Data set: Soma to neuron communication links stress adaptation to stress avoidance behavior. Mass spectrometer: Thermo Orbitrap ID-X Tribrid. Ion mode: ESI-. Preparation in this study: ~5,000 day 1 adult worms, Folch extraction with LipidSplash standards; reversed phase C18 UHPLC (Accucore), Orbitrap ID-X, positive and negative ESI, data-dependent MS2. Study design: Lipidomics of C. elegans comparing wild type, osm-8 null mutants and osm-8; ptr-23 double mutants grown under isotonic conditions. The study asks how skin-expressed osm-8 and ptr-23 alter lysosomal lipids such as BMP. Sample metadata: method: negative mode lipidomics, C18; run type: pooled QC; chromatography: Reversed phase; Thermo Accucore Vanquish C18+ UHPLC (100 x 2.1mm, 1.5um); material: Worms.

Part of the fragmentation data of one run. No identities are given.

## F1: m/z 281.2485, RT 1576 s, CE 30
TOP (above 50% of base peak) | 281.2485
MID (4-15%) | 116.9723

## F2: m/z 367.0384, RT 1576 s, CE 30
TOP (above 50% of base peak) | 121.0293
HIGH (15-50%) | 203.0335
MID (4-15%) | 325.0308 301.9198 236.9485 141.0169 83.8989 63.9322

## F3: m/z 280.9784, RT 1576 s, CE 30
TOP (above 50% of base peak) | 116.9724
HIGH (15-50%) | 267.0775 129.9075 70.0865 67.0523

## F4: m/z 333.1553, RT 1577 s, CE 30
TOP (above 50% of base peak) | 333.1519 192.8418 124.2861 94.3697 69.4841

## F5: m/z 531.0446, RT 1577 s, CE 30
TOP (above 50% of base peak) | 203.0317
HIGH (15-50%) | 355.1952 313.0635 173.8289 166.9820 141.0172 121.0296

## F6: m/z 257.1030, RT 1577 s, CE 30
TOP (above 50% of base peak) | 256.2360
HIGH (15-50%) | 257.2404 257.1395 257.1048

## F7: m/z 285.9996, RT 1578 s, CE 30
TOP (above 50% of base peak) | 59.0139
HIGH (15-50%) | 225.9789 121.0297
MID (4-15%) | 83.9691

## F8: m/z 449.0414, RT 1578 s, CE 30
TOP (above 50% of base peak) | 203.0325 121.0294
HIGH (15-50%) | 141.0169
MID (4-15%) | 315.3180 300.3569 185.8681 61.9882 59.0138

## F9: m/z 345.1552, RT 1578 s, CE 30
TOP (above 50% of base peak) | 345.1525 235.9746 87.0088 59.0139
HIGH (15-50%) | 168.1574 118.0919 79.0066 60.8895

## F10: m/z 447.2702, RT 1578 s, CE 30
TOP (above 50% of base peak) | 365.2706 283.2651 141.0172 119.9473 118.9692 87.0092 59.0138
HIGH (15-50%) | 212.9048

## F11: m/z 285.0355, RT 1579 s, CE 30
TOP (above 50% of base peak) | 121.0294
HIGH (15-50%) | 203.0325 59.0138
MID (4-15%) | 141.0169
LOW (below 4%) | 87.0087

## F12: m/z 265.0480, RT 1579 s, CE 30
TOP (above 50% of base peak) | 121.0297
HIGH (15-50%) | 163.7987 61.0785

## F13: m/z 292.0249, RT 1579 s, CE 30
TOP (above 50% of base peak) | 59.0138
HIGH (15-50%) | 127.0009 103.9275 61.9886 60.9350

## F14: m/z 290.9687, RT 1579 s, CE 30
TOP (above 50% of base peak) | 141.0175 127.0011 61.9885 59.0138
HIGH (15-50%) | 162.8292 116.8643 63.0223

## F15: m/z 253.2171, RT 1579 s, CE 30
TOP (above 50% of base peak) | 253.2155
HIGH (15-50%) | 209.1546 171.1023 162.9345 89.0245 68.9919
MID (4-15%) | 245.7488 139.9464

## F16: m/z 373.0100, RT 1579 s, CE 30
TOP (above 50% of base peak) | 141.0170 127.0013
HIGH (15-50%) | 59.0140
MID (4-15%) | 187.9066 172.1732 84.0838

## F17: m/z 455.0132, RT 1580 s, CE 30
TOP (above 50% of base peak) | 141.0169 127.0014
MID (4-15%) | 352.1254 212.1431 160.0806 59.0142

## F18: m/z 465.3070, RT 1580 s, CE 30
TOP (above 50% of base peak) | 59.0138
HIGH (15-50%) | 405.2880 263.0894 168.0600 138.9652

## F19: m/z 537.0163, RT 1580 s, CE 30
TOP (above 50% of base peak) | 141.0167 127.0012
HIGH (15-50%) | 59.0139
MID (4-15%) | 477.3295

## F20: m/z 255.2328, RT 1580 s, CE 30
TOP (above 50% of base peak) | 255.2328
LOW (below 4%) | 173.0459

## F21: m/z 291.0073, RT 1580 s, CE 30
TOP (above 50% of base peak) | 141.0167 127.0011
HIGH (15-50%) | 61.9883 59.0139
MID (4-15%) | 59.9164

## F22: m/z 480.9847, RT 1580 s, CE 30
TOP (above 50% of base peak) | 234.9766 141.0172
HIGH (15-50%) | 286.9820 230.0855 59.0138
MID (4-15%) | 235.9729 219.2066

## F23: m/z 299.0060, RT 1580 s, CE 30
TOP (above 50% of base peak) | 217.0026 59.0138
HIGH (15-50%) | 87.0093

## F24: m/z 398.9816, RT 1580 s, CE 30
TOP (above 50% of base peak) | 234.9750 59.0140
HIGH (15-50%) | 235.9761 141.0170 74.0516

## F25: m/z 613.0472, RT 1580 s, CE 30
TOP (above 50% of base peak) | 203.0319 141.0166
HIGH (15-50%) | 121.0294
MID (4-15%) | 598.8187 501.4038 167.9215

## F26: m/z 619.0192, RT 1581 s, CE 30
TOP (above 50% of base peak) | 141.0166 127.0011
HIGH (15-50%) | 291.0092 223.0203 158.9758 100.9338
MID (4-15%) | 376.9180 305.0222 209.0042 107.9017

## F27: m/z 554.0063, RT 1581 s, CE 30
TOP (above 50% of base peak) | 143.9911
HIGH (15-50%) | 61.9883
MID (4-15%) | 161.8188 135.1807 94.9344

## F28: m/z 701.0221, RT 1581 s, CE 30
TOP (above 50% of base peak) | 141.0169
HIGH (15-50%) | 319.0515 305.0221 223.0207 127.0014 100.9336
MID (4-15%) | 611.4094

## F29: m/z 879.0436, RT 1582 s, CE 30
TOP (above 50% of base peak) | 141.0167
HIGH (15-50%) | 305.0232 223.0201
MID (4-15%) | 539.7136 387.0283 254.8851 158.9759 100.9334

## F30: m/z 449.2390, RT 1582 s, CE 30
TOP (above 50% of base peak) | 203.0330 121.0297
HIGH (15-50%) | 141.0170 59.0138
MID (4-15%) | 243.2702 200.1568 151.8260 127.1376 83.0931 77.9819

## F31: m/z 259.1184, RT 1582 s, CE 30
TOP (above 50% of base peak) | 259.1211 87.0086 59.0138
HIGH (15-50%) | 143.0720 133.8883

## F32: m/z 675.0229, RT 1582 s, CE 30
TOP (above 50% of base peak) | 265.0080 183.0050 141.0168
HIGH (15-50%) | 347.0119
MID (4-15%) | 456.5276 223.0210 158.9763 101.0025 100.9339

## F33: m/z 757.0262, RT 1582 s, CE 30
TOP (above 50% of base peak) | 347.0106 265.0082 141.0167
HIGH (15-50%) | 223.0207 183.0046
MID (4-15%) | 596.8663 483.8938 429.0176 158.9756 100.9331

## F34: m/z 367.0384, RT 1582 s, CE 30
TOP (above 50% of base peak) | 203.0328 121.0295
HIGH (15-50%) | 165.7490 138.5223 50.5593

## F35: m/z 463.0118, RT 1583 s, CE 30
TOP (above 50% of base peak) | 217.0027
HIGH (15-50%) | 59.0136
MID (4-15%) | 368.2508 343.1683 161.1527

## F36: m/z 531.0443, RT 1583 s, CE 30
TOP (above 50% of base peak) | 203.0330
HIGH (15-50%) | 345.8834 141.0168 121.0295 100.9337 59.0139

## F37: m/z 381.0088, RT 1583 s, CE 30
TOP (above 50% of base peak) | 217.0034
MID (4-15%) | 123.1185 111.0628 61.9887

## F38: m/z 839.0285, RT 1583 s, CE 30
TOP (above 50% of base peak) | 347.0105 265.0084 141.0167
HIGH (15-50%) | 183.0055
MID (4-15%) | 504.9765 429.0131 298.0761 262.1482 103.0817 100.9336

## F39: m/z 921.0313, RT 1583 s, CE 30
TOP (above 50% of base peak) | 347.0120 265.0081 141.0173
HIGH (15-50%) | 569.5908 183.0050 100.9340

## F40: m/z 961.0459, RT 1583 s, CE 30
TOP (above 50% of base peak) | 141.0173
HIGH (15-50%) | 411.8109 340.7676 321.2947 305.0223 223.0204 108.9381

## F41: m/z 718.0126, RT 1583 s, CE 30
TOP (above 50% of base peak) | 143.9919
HIGH (15-50%) | 462.5133 316.9740 251.7714 158.9763 141.0171 100.9344

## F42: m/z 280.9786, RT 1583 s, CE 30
TOP (above 50% of base peak) | 116.9724

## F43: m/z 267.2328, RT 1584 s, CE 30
TOP (above 50% of base peak) | 267.2329
MID (4-15%) | 55.5403

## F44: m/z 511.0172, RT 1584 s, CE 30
TOP (above 50% of base peak) | 141.0166
HIGH (15-50%) | 265.0092 183.0048
MID (4-15%) | 389.3420 252.0077 223.0208 189.8362 124.9334 101.0025 61.9883

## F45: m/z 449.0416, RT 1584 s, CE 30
TOP (above 50% of base peak) | 395.3112 203.0331 201.1796 129.9939 61.9884 59.0138

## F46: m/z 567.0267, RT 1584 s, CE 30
TOP (above 50% of base peak) | 141.0167
HIGH (15-50%) | 223.0218 157.0128 128.8332 100.9331 62.0770

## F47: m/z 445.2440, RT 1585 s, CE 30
TOP (above 50% of base peak) | 116.9720 100.9337 59.0139
HIGH (15-50%) | 322.8121 158.9751 143.0714

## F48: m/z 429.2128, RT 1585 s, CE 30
TOP (above 50% of base peak) | 429.2169 141.0171 59.0139
HIGH (15-50%) | 183.0049 110.9550

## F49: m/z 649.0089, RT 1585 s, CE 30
TOP (above 50% of base peak) | 158.9756 157.0119 141.0172 100.9335
HIGH (15-50%) | 540.4078 130.1346

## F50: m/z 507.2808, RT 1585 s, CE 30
TOP (above 50% of base peak) | 432.4070 157.3086 79.7992 63.5774

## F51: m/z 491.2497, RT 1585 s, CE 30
TOP (above 50% of base peak) | 382.7227 112.9298 78.5864 59.0139 52.5072

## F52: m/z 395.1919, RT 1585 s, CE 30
TOP (above 50% of base peak) | 267.9125 153.4224 134.9802 76.8543 52.4616 51.9185 51.1680

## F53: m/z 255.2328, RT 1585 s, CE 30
TOP (above 50% of base peak) | 255.2328
LOW (below 4%) | 173.0457 172.9578 154.9471 87.0087

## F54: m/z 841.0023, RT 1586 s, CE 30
TOP (above 50% of base peak) | 430.9904 306.9971 141.0168
HIGH (15-50%) | 806.9559 512.9916 442.3682 389.0008 266.9850

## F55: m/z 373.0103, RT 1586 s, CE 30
TOP (above 50% of base peak) | 127.0010 59.0138
HIGH (15-50%) | 352.7433 298.9358 260.0826

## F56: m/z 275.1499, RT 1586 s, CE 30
TOP (above 50% of base peak) | 275.1517 177.0072 157.1571 59.0137

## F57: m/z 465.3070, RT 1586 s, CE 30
TOP (above 50% of base peak) | 59.0139
HIGH (15-50%) | 381.1014 375.0104 54.0685

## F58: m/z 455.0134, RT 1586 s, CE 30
TOP (above 50% of base peak) | 239.1904 164.8198 102.1337 61.9884

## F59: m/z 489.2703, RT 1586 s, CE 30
TOP (above 50% of base peak) | 134.2302 127.6916 100.9340 92.9615 90.7022 76.3722

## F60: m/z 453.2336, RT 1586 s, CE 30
TOP (above 50% of base peak) | 410.9806 367.6847 76.9153 75.9914

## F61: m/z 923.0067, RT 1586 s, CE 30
TOP (above 50% of base peak) | 577.4605 430.9760 418.2228 331.3712 322.1268 321.0157 164.8069 152.0911 146.9282 107.1396

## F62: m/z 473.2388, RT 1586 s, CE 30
TOP (above 50% of base peak) | 130.3905 59.0139 56.4680 56.2082 52.7384

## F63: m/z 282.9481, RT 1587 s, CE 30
TOP (above 50% of base peak) | 200.9449
MID (4-15%) | 81.0704 59.0140

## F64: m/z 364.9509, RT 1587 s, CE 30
TOP (above 50% of base peak) | 200.9453
HIGH (15-50%) | 282.9494
MID (4-15%) | 159.2786 148.2214 69.9123 68.8370

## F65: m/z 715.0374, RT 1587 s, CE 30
TOP (above 50% of base peak) | 141.0174
HIGH (15-50%) | 400.7076 213.3830 203.7020

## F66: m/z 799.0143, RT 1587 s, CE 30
TOP (above 50% of base peak) | 753.1705 644.0567 621.6095 141.0177 95.0421

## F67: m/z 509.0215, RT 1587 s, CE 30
TOP (above 50% of base peak) | 141.0172
HIGH (15-50%) | 199.4297 167.8987 116.9100 114.7449 81.5037 70.6178

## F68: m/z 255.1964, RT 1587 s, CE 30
TOP (above 50% of base peak) | 172.9580
HIGH (15-50%) | 54.8956

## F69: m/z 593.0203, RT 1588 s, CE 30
TOP (above 50% of base peak) | 265.0092 183.0057 141.0173
HIGH (15-50%) | 415.0735 154.8573 100.9337

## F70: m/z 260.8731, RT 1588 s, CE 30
TOP (above 50% of base peak) | 260.8737 59.0138
HIGH (15-50%) | 231.7060 226.6621 161.1362 53.8835

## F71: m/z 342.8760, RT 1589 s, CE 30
TOP (above 50% of base peak) | 260.8730
HIGH (15-50%) | 197.0053 113.0613 59.0140

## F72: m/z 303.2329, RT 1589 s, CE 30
TOP (above 50% of base peak) | 59.0140
HIGH (15-50%) | 303.2368 280.2920 280.1375 87.0091

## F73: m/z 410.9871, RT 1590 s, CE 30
TOP (above 50% of base peak) | 246.9807
HIGH (15-50%) | 218.2791 161.1534 141.0171 52.9845

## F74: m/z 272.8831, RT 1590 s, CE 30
TOP (above 50% of base peak) | 240.8713 213.0783 116.9286 59.0139
HIGH (15-50%) | 272.8837

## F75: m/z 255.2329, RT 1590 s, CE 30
TOP (above 50% of base peak) | 255.2329
LOW (below 4%) | 239.8702 238.8695 173.0455 172.9579 154.9470 87.0087

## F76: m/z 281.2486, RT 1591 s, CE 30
TOP (above 50% of base peak) | 281.2485
LOW (below 4%) | 116.9725

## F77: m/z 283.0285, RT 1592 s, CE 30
TOP (above 50% of base peak) | 201.0251 200.9448
HIGH (15-50%) | 59.0135
MID (4-15%) | 138.0260 112.8723 99.0444 78.9407

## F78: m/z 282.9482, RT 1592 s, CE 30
TOP (above 50% of base peak) | 201.0253 200.9449
HIGH (15-50%) | 59.0138
MID (4-15%) | 99.0450 83.0501
LOW (below 4%) | 239.1648 119.0342 118.9416 81.0341 57.0340

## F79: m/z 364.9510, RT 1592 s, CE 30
TOP (above 50% of base peak) | 201.0252 200.9445
HIGH (15-50%) | 282.9501
MID (4-15%) | 92.0558

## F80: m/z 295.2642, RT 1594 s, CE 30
TOP (above 50% of base peak) | 295.2628
HIGH (15-50%) | 281.0542 276.3612 258.0837 145.5173 71.1925 61.2069 55.8516 54.5709 53.1181

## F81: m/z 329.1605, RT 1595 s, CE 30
TOP (above 50% of base peak) | 329.1642 143.0714 59.0139
HIGH (15-50%) | 133.0384 85.9517 85.1029 59.0041

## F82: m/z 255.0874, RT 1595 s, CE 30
TOP (above 50% of base peak) | 255.0854 173.0467

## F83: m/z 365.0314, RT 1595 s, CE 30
TOP (above 50% of base peak) | 201.0252 200.9450
HIGH (15-50%) | 321.1019 282.9502 241.0281 239.3019 107.8815
MID (4-15%) | 59.0140

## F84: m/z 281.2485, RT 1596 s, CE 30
TOP (above 50% of base peak) | 281.2487
LOW (below 4%) | 116.9724

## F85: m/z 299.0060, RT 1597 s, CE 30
TOP (above 50% of base peak) | 217.0029
HIGH (15-50%) | 225.2760 104.9097 59.0139

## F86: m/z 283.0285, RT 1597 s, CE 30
TOP (above 50% of base peak) | 201.0252 200.9449
HIGH (15-50%) | 59.0137
MID (4-15%) | 262.1786 202.0263 96.0276 83.0494

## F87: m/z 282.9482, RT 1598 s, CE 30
TOP (above 50% of base peak) | 201.0252 200.9439
HIGH (15-50%) | 253.9303 59.0137

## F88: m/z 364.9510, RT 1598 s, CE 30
TOP (above 50% of base peak) | 201.0256 200.9453
HIGH (15-50%) | 289.2921 282.9487 84.1186

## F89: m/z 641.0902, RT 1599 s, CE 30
TOP (above 50% of base peak) | 158.9759 100.9332 94.9971
HIGH (15-50%) | 543.0543 303.1874

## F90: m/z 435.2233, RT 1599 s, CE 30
TOP (above 50% of base peak) | 192.9919 101.1194 94.3499 83.3959 59.0140 57.2488 50.5982

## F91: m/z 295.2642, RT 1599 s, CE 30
TOP (above 50% of base peak) | 295.2654
HIGH (15-50%) | 104.8525 90.0901

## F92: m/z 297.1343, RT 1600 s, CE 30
TOP (above 50% of base peak) | 297.2819 297.2437

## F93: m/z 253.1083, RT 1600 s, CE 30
TOP (above 50% of base peak) | 209.1550 101.6664

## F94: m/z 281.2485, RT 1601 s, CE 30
TOP (above 50% of base peak) | 281.2486
LOW (below 4%) | 207.0227 183.0106 85.0311

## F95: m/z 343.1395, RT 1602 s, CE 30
TOP (above 50% of base peak) | 343.1365 87.0083 59.0139
HIGH (15-50%) | 195.9025

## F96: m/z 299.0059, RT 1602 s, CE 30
TOP (above 50% of base peak) | 217.0031
HIGH (15-50%) | 87.0083 59.0138
MID (4-15%) | 174.9928

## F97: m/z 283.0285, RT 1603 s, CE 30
TOP (above 50% of base peak) | 201.0248 200.9458
HIGH (15-50%) | 121.9296 59.0139

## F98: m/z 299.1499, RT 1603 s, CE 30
TOP (above 50% of base peak) | 217.0037
HIGH (15-50%) | 299.1497 59.0138
MID (4-15%) | 218.8615

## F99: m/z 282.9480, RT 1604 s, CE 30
TOP (above 50% of base peak) | 201.0253 200.9459
HIGH (15-50%) | 98.9812 83.0501 70.0548 68.9137

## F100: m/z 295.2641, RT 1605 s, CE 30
TOP (above 50% of base peak) | 295.2651
HIGH (15-50%) | 180.0556 87.0088
MID (4-15%) | 100.0839 93.0681 51.0540

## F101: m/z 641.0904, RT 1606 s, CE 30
TOP (above 50% of base peak) | 284.1206 133.0976 102.8844 100.9336 94.9970
HIGH (15-50%) | 158.9748

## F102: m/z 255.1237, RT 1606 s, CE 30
TOP (above 50% of base peak) | 96.7307

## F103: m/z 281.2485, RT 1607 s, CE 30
TOP (above 50% of base peak) | 281.2485
LOW (below 4%) | 207.8861 161.8654 140.1676 132.1509 64.0368

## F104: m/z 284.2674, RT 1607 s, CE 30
TOP (above 50% of base peak) | 284.2672
HIGH (15-50%) | 202.0277
MID (4-15%) | 76.9547 51.9340

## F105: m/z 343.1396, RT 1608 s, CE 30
TOP (above 50% of base peak) | 343.1406 59.0139

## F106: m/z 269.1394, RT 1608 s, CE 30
TOP (above 50% of base peak) | 194.5399

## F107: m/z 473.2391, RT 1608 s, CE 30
TOP (above 50% of base peak) | 59.0140
HIGH (15-50%) | 213.9837 146.3251 94.0779

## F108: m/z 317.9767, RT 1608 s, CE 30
TOP (above 50% of base peak) | 235.9739 59.0139
HIGH (15-50%) | 99.0455 87.0087

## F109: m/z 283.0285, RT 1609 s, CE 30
TOP (above 50% of base peak) | 201.0244 200.9448
HIGH (15-50%) | 83.0501 59.0136

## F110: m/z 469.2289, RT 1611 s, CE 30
TOP (above 50% of base peak) | 61.9884
HIGH (15-50%) | 159.8280 123.9238 120.1634 69.9332 67.0350

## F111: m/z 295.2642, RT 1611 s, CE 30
TOP (above 50% of base peak) | 295.2647
MID (4-15%) | 286.1860 220.7183 105.1874

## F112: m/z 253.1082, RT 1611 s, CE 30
TOP (above 50% of base peak) | 209.1554
HIGH (15-50%) | 71.0933 59.0136

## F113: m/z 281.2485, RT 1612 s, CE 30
TOP (above 50% of base peak) | 281.2486
LOW (below 4%) | 154.8187 149.6783 149.6572 137.5146 51.0996

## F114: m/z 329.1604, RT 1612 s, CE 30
TOP (above 50% of base peak) | 329.1584 59.0138
HIGH (15-50%) | 143.0709 98.8571 88.8809 84.9903

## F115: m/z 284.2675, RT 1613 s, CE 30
TOP (above 50% of base peak) | 284.2675
MID (4-15%) | 90.4117 84.3827 72.3497 62.1480 59.0142

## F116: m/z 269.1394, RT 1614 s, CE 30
TOP (above 50% of base peak) | 269.2495
HIGH (15-50%) | 269.2130 268.2376

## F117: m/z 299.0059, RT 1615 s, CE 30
TOP (above 50% of base peak) | 217.0027
HIGH (15-50%) | 59.0141
MID (4-15%) | 255.1323

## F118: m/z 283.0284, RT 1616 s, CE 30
TOP (above 50% of base peak) | 201.0259
HIGH (15-50%) | 249.9624 200.9449 123.0102
